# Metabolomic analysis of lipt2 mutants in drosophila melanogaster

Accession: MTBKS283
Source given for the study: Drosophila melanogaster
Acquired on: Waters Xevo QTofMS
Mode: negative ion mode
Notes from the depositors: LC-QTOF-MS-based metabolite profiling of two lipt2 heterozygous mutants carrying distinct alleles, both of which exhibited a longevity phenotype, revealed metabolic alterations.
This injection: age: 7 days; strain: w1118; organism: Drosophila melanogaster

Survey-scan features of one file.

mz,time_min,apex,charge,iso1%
147.029,8.85,2.0e0,-,-
72.945,8.86,1.1e1,-,-
627.914,8.86,1.1e1,-,-
111.011,8.86,1.1e1,-,-
266.140,8.87,3.0e0,-,-
525.454,8.88,1.3e1,-,-
545.937,8.88,1.1e1,-,-
133.013,8.90,6.1e0,-,-
558.901,8.91,1.5e1,-,-
314.228,8.91,8.1e0,-,-
70.950,8.91,7.1e0,-,-
482.956,8.91,6.1e0,-,-
143.028,8.92,1.0e1,-,-
189.076,8.92,2.0e0,-,-
118.915,8.93,7.1e0,-,-
188.092,8.94,4.1e0,-,-
156.098,8.97,9.1e0,-,-
590.926,8.97,5.1e0,-,-
649.893,8.97,2.0e0,-,-
549.958,8.98,1.3e1,-,-
549.945,8.99,1.0e1,-,-
173.083,8.99,5.1e0,-,-
172.833,9.00,1.1e1,-,-
78.953,9.00,4.1e0,-,-
105.020,9.00,3.0e0,-,-
170.831,9.02,8.1e0,-,-
142.023,9.04,1.3e1,-,-
576.914,9.04,5.1e0,-,-
766.067,9.05,7.7e0,-,-
559.909,9.06,4.1e0,-,-
528.962,9.09,5.1e0,-,-
116.972,9.12,6.1e0,-,-
154.085,9.13,4.1e0,-,-
223.019,9.16,4.1e0,-,-
157.090,9.18,1.1e1,-,-
120.042,9.19,7.1e0,-,-
128.005,9.20,1.0e1,-,-
156.097,9.20,4.1e0,-,-
157.992,9.20,3.0e0,-,-
224.994,9.20,3.0e0,-,-
